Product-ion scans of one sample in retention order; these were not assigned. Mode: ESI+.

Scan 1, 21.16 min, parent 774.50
```
759.2312   100
761.5837   97
309.2828   78
760.5851   76
760.2249   67
758.2319   63
769.4761   63
753.4881   61
184.0748   60
771.5216   54
767.4926   45
758.5911   45
760.5149   42
752.5106   42
759.5590   40
751.5289   39
761.0196   37
763.3691   35
758.4334   34
768.5168   34
751.4138   30
754.4653   30
763.5886   29
764.4459   26
767.4158   26
750.4748   25
765.3278   25
756.4962   24
```

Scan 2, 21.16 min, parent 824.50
```
811.5271   100
804.5378   77
805.5400   59
812.5131   51
309.2796   50
805.0474   48
813.5125   46
815.6924   45
810.5941   41
819.5408   40
814.5294   37
820.5585   37
568.5327   36
815.5607   35
802.3940   35
809.4958   34
802.5764   34
806.5641   33
796.5224   31
801.4185   29
822.5200   27
801.5311   27
818.5319   26
808.5654   26
816.6146   25
813.5833   25
820.4470   24
582.5198   24
```

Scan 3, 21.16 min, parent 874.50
```
855.5642   100
854.5793   57
855.6965   42
870.5643   40
856.5380   40
866.5779   37
853.5552   37
871.4341   36
489.3571   35
867.5403   32
867.4289   32
853.6459   30
865.5404   30
858.5724   30
309.2792   29
871.7081   29
869.5427   27
868.5679   27
860.5340   27
864.4877   25
857.4972   25
855.1196   25
871.5438   24
693.2627   23
852.5259   22
864.5804   21
600.4673   21
453.2418   21
```

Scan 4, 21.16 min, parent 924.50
```
906.5580   100
922.0145   97
901.4944   82
906.2764   80
553.3083   80
921.5592   67
905.4047   66
525.2939   66
903.5500   60
910.5923   56
551.3019   53
501.3014   51
914.5195   50
916.5885   45
531.3481   44
909.5648   44
904.6481   44
902.9781   42
503.3015   42
900.5503   40
499.2819   40
908.6403   40
911.4727   40
905.5667   40
906.6557   40
920.5701   38
922.6793   36
905.5015   36
```

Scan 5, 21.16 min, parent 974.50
```
531.3486   100
529.3328   74
963.6202   69
487.3400   65
951.6202   64
503.3147   63
959.5587   62
527.3024   62
567.2940   59
972.5944   59
507.3473   58
489.3607   56
553.3295   56
546.3088   54
964.7294   54
541.2590   50
508.3549   50
955.6356   44
515.3702   41
569.2946   40
961.5822   39
957.5120   39
513.3642   38
965.7245   36
970.4299   36
964.5852   36
505.3444   36
573.3281   35
```

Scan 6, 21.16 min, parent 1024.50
```
531.3451   100
559.3896   80
575.3767   77
1011.6074   77
1012.6724   71
551.3159   68
1013.6560   68
515.3699   66
1022.6959   60
1004.7961   60
541.2610   59
567.3019   58
543.2908   57
569.3023   57
544.2772   55
1015.6327   54
545.3182   54
599.3689   54
553.3264   53
525.2966   53
1018.6063   52
529.3381   52
533.3873   48
571.3435   46
527.3068   46
1001.6087   46
555.3525   46
1003.4584   46
```

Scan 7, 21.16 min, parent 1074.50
```
1061.6578   100
1053.6670   94
1059.5878   72
569.3162   71
1067.6271   66
1067.7073   59
575.3673   58
1069.6758   54
1063.7114   53
1058.6416   53
1054.6388   51
1051.5410   50
615.3347   46
611.2939   46
1065.7068   43
1066.7366   43
1064.5491   43
1055.6045   43
1054.7306   41
1066.6190   40
541.2857   39
591.2749   35
1059.7360   34
1062.7034   33
1051.6987   33
1055.6726   33
599.3656   32
1058.7849   31
```

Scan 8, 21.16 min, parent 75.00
```
59.0487   100
69.0441   12
53.0019   12
60.0520   10
61.0290   9
53.0378   7
55.0517   5
58.0618   5
70.0651   5
72.0816   4
73.0644   3
67.9842   2
65.0371   2
```

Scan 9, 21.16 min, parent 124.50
```
59.0479   100
118.0854   87
65.0376   61
58.0639   54
122.0962   45
73.0638   41
121.0265   35
79.0544   29
72.0782   28
77.0378   26
70.0638   20
91.0521   19
108.0772   19
93.0541   19
59.0718   19
109.0794   18
81.0689   17
100.0724   16
119.0837   16
55.0530   15
117.0642   12
107.0727   12
61.0271   12
109.0108   12
95.0483   12
93.0336   11
61.0651   11
57.0572   11
```

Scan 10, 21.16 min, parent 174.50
```
158.1550   100
149.0245   59
171.0933   18
157.0892   16
135.1026   15
91.0562   15
163.1272   15
73.0647   14
163.0386   13
162.1183   13
121.0288   13
55.0546   12
131.0804   11
143.0807   10
133.0648   10
156.0776   10
129.0653   10
158.1009   10
135.0417   10
159.1577   10
133.1028   10
117.0595   10
102.0930   10
81.0703   9
93.0693   9
57.0715   9
142.0634   8
69.0707   8
```

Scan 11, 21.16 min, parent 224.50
```
149.0226   100
205.1590   92
220.1818   34
217.1052   24
206.1630   22
129.0682   21
219.1768   21
159.0654   21
177.0529   19
177.1294   19
121.0275   18
181.0906   18
145.1000   18
207.1673   17
69.0687   16
57.0686   16
119.0844   15
95.0832   15
222.1216   15
91.0516   14
121.1006   14
133.0990   14
207.0300   14
93.0680   13
55.0536   13
203.1425   13
131.0880   13
187.1484   13
```

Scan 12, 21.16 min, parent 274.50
```
149.0228   100
150.0268   13
205.0859   7
256.2990   6
270.2799   5
57.0707   3
121.0280   3
201.0463   3
251.1947   2
```

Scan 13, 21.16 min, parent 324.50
```
311.2588   100
304.3031   88
151.1007   68
147.0807   66
277.2159   62
139.0007   57
301.1353   55
307.2485   48
95.0849   46
121.0996   45
319.2802   45
305.2478   44
309.2404   43
279.2301   43
199.1658   39
197.9263   39
133.0998   38
315.2318   38
81.0691   38
135.1181   36
310.2458   35
109.1011   34
131.0824   34
157.0124   34
249.1763   33
253.2196   32
69.0689   32
91.0522   32
```

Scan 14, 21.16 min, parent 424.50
```
403.3237   100
419.3158   99
421.3326   90
415.3513   89
405.3342   71
375.3089   67
357.2745   66
387.3228   61
359.2942   61
385.3088   60
415.2842   58
413.2260   54
413.3064   53
401.3077   53
377.3047   49
333.2791   45
417.2951   45
383.2976   45
185.0805   41
411.3199   39
273.0672   36
361.3065   35
389.3166   33
417.3701   30
347.2945   30
404.3275   29
133.0980   29
397.3163   28
```

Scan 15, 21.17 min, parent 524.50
```
501.3924   100
515.3716   97
503.3176   83
519.4004   79
513.3550   76
507.3495   74
505.3283   73
475.3783   61
517.3822   51
491.3722   50
493.3887   46
509.3630   42
457.3652   42
502.3958   40
473.3631   38
516.3728   36
520.4068   33
506.3313   31
514.3546   31
511.3590   31
504.3171   30
508.3571   30
281.0506   29
521.4139   27
377.2707   25
327.2013   24
476.3819   24
483.3757   24
```

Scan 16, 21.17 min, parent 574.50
```
559.3938   100
557.3674   85
570.4559   56
555.3489   50
571.3367   38
560.3982   36
561.4102   35
569.3025   34
558.3690   33
556.3553   29
553.3321   28
519.4044   23
562.4149   23
371.2262   22
571.4559   21
537.4144   20
551.3630   20
563.3782   20
550.6270   20
567.2828   18
572.3411   17
570.3005   16
550.3523   16
564.4121   16
517.3904   15
535.3989   14
501.3893   14
553.4162   13
```

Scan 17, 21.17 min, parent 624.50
```
614.4839   100
619.4557   64
610.1830   62
615.4828   46
605.4100   46
611.1856   46
607.3436   43
613.3262   42
355.0679   41
603.3949   41
601.3828   37
621.4072   35
611.3601   34
437.2149   34
612.1813   32
617.3722   32
615.3492   32
607.2463   31
415.2552   31
511.2891   27
602.3955   27
604.3967   26
609.2897   26
585.3637   25
620.4640   23
307.0792   22
609.4581   21
184.0732   19
```

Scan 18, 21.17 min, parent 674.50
```
658.5093   100
659.5105   56
663.4322   52
664.4394   27
660.4451   27
661.4195   25
665.4293   24
657.4273   21
650.4460   21
669.4022   19
659.3945   18
667.4320   18
459.2789   17
666.4448   16
671.4062   16
651.4604   16
662.4023   13
651.2876   13
429.0927   13
651.4083   12
652.4493   11
653.4258   11
670.3812   11
341.0186   11
669.2400   10
655.3952   10
641.4834   10
656.4980   9
```

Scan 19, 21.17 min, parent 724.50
```
702.5353   100
703.5430   72
184.0728   35
704.5656   29
713.4180   27
717.4645   23
309.2771   22
719.5768   20
709.4762   18
715.3952   17
707.4893   17
716.4589   16
701.4529   16
718.4067   16
701.2081   15
710.4333   13
708.4595   13
705.4940   13
503.3111   13
718.5301   13
709.4174   12
709.2293   12
719.5027   12
720.5754   12
708.5110   12
705.6022   11
722.5095   11
714.3954   11
```

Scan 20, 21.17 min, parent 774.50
```
767.4892   100
309.2822   55
184.0729   54
758.2425   54
768.5018   47
760.5113   47
762.5641   46
751.5626   45
772.5822   43
771.5054   41
761.0159   39
752.5067   39
770.5116   38
760.2264   36
753.4937   34
766.4715   32
759.4320   31
757.5419   31
761.2346   31
758.5574   31
760.5762   30
761.5062   29
759.2344   29
754.4616   25
756.5365   25
751.3976   25
768.3811   23
761.5848   23
```

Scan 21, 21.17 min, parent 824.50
```
811.5096   100
805.5352   53
309.2775   52
815.5521   48
812.5371   48
805.0370   47
804.5370   43
808.5905   43
816.5773   39
812.5992   38
821.5488   36
813.5127   36
806.5433   35
818.5444   35
817.5535   34
814.5518   33
810.5959   29
810.5361   29
801.4708   28
815.6664   27
807.5242   26
184.0744   26
787.5074   25
803.4897   23
814.4655   23
691.2614   23
566.5218   22
742.5419   21
```

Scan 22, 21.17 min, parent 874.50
```
855.5334   100
865.5341   75
857.5494   71
856.5475   68
871.5598   56
866.5564   51
853.6262   50
861.5474   47
859.4149   44
854.6730   44
871.6579   41
870.5435   41
861.4828   37
561.2892   35
863.6443   34
867.5214   34
864.4553   34
863.5604   34
855.4467   34
871.0667   33
662.4310   33
864.5358   32
720.3849   32
862.4803   32
851.5401   32
499.2755   31
491.3640   31
414.2986   30
```

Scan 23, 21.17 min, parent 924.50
```
531.3327   100
499.2707   100
919.5670   85
922.0151   84
517.2751   70
525.2950   67
900.5983   65
489.3408   63
918.5788   61
479.3152   60
906.2646   60
531.2537   57
915.4757   56
905.5127   56
529.3330   55
501.2931   55
551.3077   54
750.2731   53
505.3234   52
459.2898   51
921.5735   51
911.5878   51
557.3452   51
910.6201   51
503.3061   50
915.0912   49
490.3558   48
511.2723   47
```

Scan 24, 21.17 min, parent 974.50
```
531.3284   100
503.3186   87
515.3679   79
953.5589   73
525.2924   71
965.6362   70
967.5886   69
505.3226   68
965.7250   63
569.3022   57
513.3619   54
543.2924   52
955.5671   52
499.2857   52
971.7029   50
491.3734   50
545.3328   49
597.3632   48
962.4456   47
547.3168   45
958.5890   45
963.5345   43
972.6510   43
487.3397   43
488.3408   43
535.3398   42
571.3411   42
567.3062   42
```

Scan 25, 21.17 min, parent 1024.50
```
1001.6986   100
569.3052   79
531.3347   68
551.3187   60
554.3268   60
575.3773   60
1019.6086   57
553.3266   55
597.3497   54
1003.6345   53
529.3264   52
1011.6956   51
1009.6417   49
1008.7293   45
1013.6721   44
541.2762   44
559.3858   43
1000.6055   42
557.2655   41
525.2961   41
1018.6948   40
513.3621   40
558.3630   39
1021.6818   39
577.3896   39
1021.5306   39
1020.6940   39
1008.6592   39
```

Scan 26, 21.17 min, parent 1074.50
```
1065.6826   100
1053.6548   82
1060.6599   76
1058.6589   71
1066.7675   67
1070.5815   65
569.3162   62
1053.5304   60
1059.6764   60
609.3062   59
543.2670   56
1055.6902   53
585.2751   53
561.2825   49
1067.7274   45
591.2617   43
567.2838   42
1051.5913   42
1064.8657   40
599.3674   40
1054.6161   40
1057.5312   40
1056.6237   40
1061.6455   38
587.3160   36
1070.6914   36
1057.1838   36
1052.6993   35
```

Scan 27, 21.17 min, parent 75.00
```
59.0493   100
53.0019   15
69.0450   14
60.0482   12
61.0289   11
70.0647   8
51.0216   7
65.0384   5
72.0431   5
53.0390   5
57.0632   5
73.0662   5
58.8719   3
56.0496   3
60.0806   3
55.0537   2
58.0306   2
```

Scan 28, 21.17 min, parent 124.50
```
59.0478   100
118.0846   88
65.0378   53
58.0641   51
121.0292   39
122.0947   38
73.0637   36
72.0792   33
91.0527   28
108.0787   27
79.0526   25
59.0712   23
77.0391   22
93.0571   22
106.0617   21
107.0740   19
115.0564   16
67.0530   15
78.0312   15
114.0916   15
55.0524   15
119.0859   15
110.0623   14
103.0520   14
81.0678   12
92.0483   12
61.0271   11
53.0373   11
```

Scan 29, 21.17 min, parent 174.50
```
158.1532   100
149.0236   57
135.1057   20
73.0639   18
158.0998   18
102.0912   17
93.0685   15
135.0422   15
147.0783   14
57.0689   14
150.0273   13
115.0545   13
107.0844   13
105.0683   13
159.1568   12
59.0483   12
163.1298   12
170.1015   12
161.0991   11
128.0613   11
133.1015   11
151.1067   10
121.0270   10
121.0877   10
79.0537   9
77.0374   9
153.0674   9
117.0606   9
```

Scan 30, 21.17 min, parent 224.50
```
205.1600   100
149.0242   83
220.1826   39
93.0709   24
206.1656   20
217.1067   20
145.1017   20
207.1670   19
177.1284   18
177.0577   16
159.0648   16
121.0996   15
129.0706   14
91.0546   14
161.0930   14
117.0719   12
219.1738   12
163.1472   12
137.0950   12
105.0718   11
57.0693   11
173.0824   11
203.1404   11
95.0847   11
131.0864   11
155.0713   11
79.0549   11
141.0006   10
```

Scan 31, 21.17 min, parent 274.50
```
149.0229   100
150.0262   14
205.0868   7
256.2962   6
270.2775   5
121.0268   4
57.0708   3
95.0845   2
201.0460   2
251.2055   2
93.0701   2
81.0693   2
67.0540   2
```

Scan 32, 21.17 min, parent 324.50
```
311.2543   100
319.2806   82
317.1162   69
151.0994   68
301.1455   63
304.2995   59
147.0808   59
307.2470   52
112.8964   49
285.2451   48
279.2278   46
277.2162   44
107.0816   42
139.0016   41
295.2485   38
69.0694   36
199.1709   33
97.1002   33
81.0710   32
312.3287   31
308.2154   31
109.1012   31
318.2932   31
235.2050   30
213.1460   30
305.3073   30
309.2468   29
321.2382   29
```

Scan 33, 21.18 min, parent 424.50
```
403.3227   100
419.3141   91
415.2825   90
421.3337   73
375.3060   71
405.3309   68
385.3076   64
401.3040   58
357.2771   58
359.2948   56
413.3172   48
415.3510   47
413.2292   46
361.3066   46
387.3251   43
185.0805   42
414.3025   41
377.3039   41
383.2918   39
389.3172   36
239.1488   36
422.3268   34
420.3203   30
407.3308   29
279.2306   29
333.2746   28
395.3104   28
411.3251   26
```

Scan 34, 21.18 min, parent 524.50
```
501.3954   100
515.3712   100
513.3553   81
503.3208   81
507.3548   74
519.4066   73
505.3310   69
475.3813   68
491.3721   50
493.3890   50
457.3694   47
517.3863   44
509.3755   44
502.3977   43
473.3639   35
508.3635   33
281.0517   32
521.4117   32
516.3748   32
504.3217   31
506.3284   30
327.2033   29
514.3575   29
520.4069   28
377.2696   27
483.3821   26
503.4062   24
476.3813   23
```

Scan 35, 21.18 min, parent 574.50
```
559.3936   100
557.3682   83
570.4643   52
555.3527   49
560.3993   43
561.4069   38
551.3706   37
569.3051   36
558.3701   35
571.3360   34
553.3372   28
562.4194   26
371.2311   25
550.6245   25
567.2952   24
571.4540   21
552.3862   21
537.4139   21
519.4077   19
556.3510   17
572.3389   16
570.3055   16
517.3923   15
550.3632   13
565.3557   13
563.3623   13
563.4227   12
133.0861   12
```

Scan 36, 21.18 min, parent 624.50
```
614.4853   100
619.4312   68
610.1853   55
607.3473   54
615.4876   48
611.3540   48
613.3293   42
611.1862   41
355.0738   39
601.3895   38
603.4059   38
605.4202   38
437.2180   36
621.4127   36
415.2576   35
612.1815   33
602.3930   31
511.2910   30
615.3568   30
609.3419   30
617.3766   27
608.3549   26
609.4510   23
613.4448   20
604.4063   19
356.0746   19
607.2473   19
307.0844   18
```

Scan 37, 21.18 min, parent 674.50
```
658.5104   100
663.4376   45
659.5094   39
665.4348   39
661.4176   37
651.4520   30
657.4408   27
664.4395   24
669.3979   21
459.2814   21
650.4436   21
660.4225   21
662.4304   20
653.4541   19
655.3997   18
661.2945   17
429.0945   15
666.4500   15
667.4479   13
635.3212   13
652.4325   12
656.4298   12
651.2809   11
657.3161   11
668.3992   11
654.4542   10
671.4175   10
355.0760   10
```

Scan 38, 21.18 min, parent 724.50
```
702.5311   100
703.5465   93
184.0742   49
704.5490   44
716.5158   29
701.4022   28
715.4286   26
711.4108   23
309.2755   23
719.5156   20
707.4832   18
713.4570   18
722.4321   17
720.5018   16
711.2489   16
710.5084   16
708.4914   16
709.4615   16
503.3002   15
706.4274   15
721.4697   15
717.4737   14
635.3158   14
717.4033   14
714.4333   14
707.3869   13
705.5120   13
705.5708   13
```

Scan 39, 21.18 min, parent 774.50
```
767.4889   100
758.2263   68
760.5580   65
768.5003   64
770.4950   53
761.0051   50
184.0730   50
762.5713   47
309.2782   43
761.5096   41
759.5602   37
774.5115   36
765.4871   35
753.5219   35
761.2219   32
760.2252   31
759.2254   30
752.4853   29
766.5280   28
757.5509   28
755.5125   28
772.5720   27
765.5613   26
759.4456   26
751.5647   25
769.4867   24
771.4787   23
764.5112   22
```

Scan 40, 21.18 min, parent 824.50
```
811.5181   100
804.5411   64
309.2773   36
812.5320   34
815.6859   32
818.0396   28
813.5482   28
805.5503   27
805.0366   25
807.5253   24
809.4810   21
818.5546   20
812.4193   20
184.0730   19
815.5392   19
803.4447   18
810.5800   18
819.4718   18
800.5721   17
568.5245   17
817.4939   17
802.5013   16
806.5391   15
818.4545   15
820.5596   14
803.9424   14
582.5560   14
816.5303   13
```

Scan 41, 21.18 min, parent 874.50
```
855.5571   100
870.5530   82
853.5402   66
859.5082   65
869.5164   64
856.5417   55
657.4792   42
851.0635   41
857.5514   39
862.6416   38
866.5355   36
864.5429   34
850.5675   34
871.0731   33
860.5587   33
863.4912   32
867.4863   31
871.6760   29
861.5565   29
852.5311   28
558.4962   28
867.4174   27
860.0011   27
872.5827   25
479.2533   25
868.5824   25
415.2843   24
861.4976   23
```

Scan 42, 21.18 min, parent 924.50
```
922.0345   100
905.5278   67
913.5715   51
903.5104   51
901.4290   51
541.2842   50
918.5811   50
917.5899   48
750.3350   47
920.5449   45
529.3257   43
921.5695   43
919.5481   41
915.3988   41
906.2667   41
515.2534   39
907.2626   37
908.6573   34
922.9981   33
491.3646   31
910.2669   31
908.2704   31
913.0581   31
904.6766   31
525.2946   28
497.3086   28
919.0386   27
911.4933   27
```

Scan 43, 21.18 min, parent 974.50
```
531.3475   100
529.3292   94
953.6011   89
515.3704   88
503.3165   79
491.3667   76
493.3201   74
541.2731   73
569.2961   72
965.6154   72
972.7950   72
950.6459   69
971.5287   67
951.6549   67
505.3288   67
969.6737   65
964.7222   62
543.2953   60
960.5737   57
953.5151   57
537.3564   55
951.4879   54
551.2970   53
968.7198   52
508.3753   50
961.7237   49
533.3220   48
962.5969   47
```

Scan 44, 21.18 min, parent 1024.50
```
569.3061   100
1007.6329   92
541.2883   77
1003.5681   73
1021.6870   69
529.3259   68
597.3550   59
1016.6402   57
1005.6151   57
551.3080   55
559.3931   53
517.2446   52
567.2870   52
1018.6566   50
1011.6107   50
1015.6262   49
533.2535   48
531.3448   48
553.3422   42
552.3176   42
513.3627   42
575.3690   42
1017.6215   40
491.3155   40
1001.5762   40
549.3603   40
525.2949   39
563.2415   39
```

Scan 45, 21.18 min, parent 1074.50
```
1068.7097   100
1055.6002   85
1051.6552   83
1067.6923   75
1071.8191   75
1059.7272   66
1052.7052   61
1062.7156   60
572.3334   58
575.3564   55
1063.7096   54
1066.6992   50
599.3448   50
1054.6870   50
628.4733   49
559.3934   48
1069.6217   48
597.3416   47
1050.7552   45
541.2657   44
1068.5643   44
1061.6862   43
1053.9382   43
553.3192   42
1065.6642   41
629.4333   41
577.3282   39
534.3997   38
```

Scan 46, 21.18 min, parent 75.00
```
59.0493   100
53.0013   18
69.0451   13
61.0282   13
60.0463   8
53.0376   8
55.0533   6
70.0649   6
58.8654   6
73.0638   5
51.0226   5
58.0284   4
65.0389   3
68.0470   3
61.0419   3
72.0809   3
58.0644   2
50.0138   2
67.0558   2
```

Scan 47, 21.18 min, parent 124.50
```
59.0486   100
118.0845   88
65.0385   43
73.0648   41
122.0958   33
58.0657   28
77.0384   28
121.0281   26
91.0527   20
79.0540   19
72.0799   16
93.0578   16
107.0706   15
108.0771   14
59.0724   14
55.0535   13
121.0872   11
92.0535   11
93.0330   11
60.0522   11
116.0617   10
81.0715   9
106.0635   9
105.0714   9
103.0550   9
120.0785   9
61.0304   8
80.0507   8
```

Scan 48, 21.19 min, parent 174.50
```
158.1556   100
149.0255   43
135.1072   22
158.0961   22
170.0972   20
73.0653   18
157.0878   18
163.1273   17
163.0415   13
130.0665   12
102.0922   12
172.0960   11
105.0695   11
135.0455   11
91.0542   11
117.0643   10
93.0677   10
77.0393   10
107.0840   9
115.0548   9
133.0688   9
131.0857   9
171.0993   8
118.0749   8
149.1208   8
59.0503   8
161.0943   8
133.1002   8
```

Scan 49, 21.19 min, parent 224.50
```
149.0222   100
205.1559   67
220.1815   29
217.1085   26
159.0630   26
219.1724   21
177.0534   19
119.0859   15
209.0589   14
129.0679   14
121.1005   14
145.1016   14
177.1282   14
171.1039   13
203.1440   13
81.0689   13
91.0548   13
150.0265   13
131.0848   13
79.0536   12
133.0986   12
209.1541   12
147.1166   12
95.0832   11
121.0270   11
191.1630   11
69.0687   10
107.0841   10
```

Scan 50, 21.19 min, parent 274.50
```
149.0222   100
150.0261   18
205.0856   6
270.2790   5
256.2990   4
57.0690   3
121.0270   3
81.0684   2
251.1994   2
95.0841   2
67.0528   2
```

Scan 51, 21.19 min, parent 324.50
```
311.2535   100
304.3010   62
147.0791   57
317.1145   52
277.2199   48
312.3593   43
309.2338   39
151.1011   38
139.0002   38
301.1434   37
253.2194   36
133.0960   36
320.2783   33
319.2741   32
322.2390   32
233.0303   31
121.0987   31
112.8943   30
289.2687   30
305.2915   30
135.1115   28
285.2356   28
57.0691   28
98.9828   27
171.1178   27
281.2259   25
81.0665   25
69.0696   24
```

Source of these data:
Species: Homo sapiens
Acquired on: TripleTOF 5600+
Clinical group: NASH with hepatocellular carcinoma
Method: SWATH positive mode
Material: serum
Title: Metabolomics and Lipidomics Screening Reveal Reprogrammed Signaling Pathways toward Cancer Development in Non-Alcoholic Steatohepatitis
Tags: NASH, HCC, Cancer, Metabolomics
Repository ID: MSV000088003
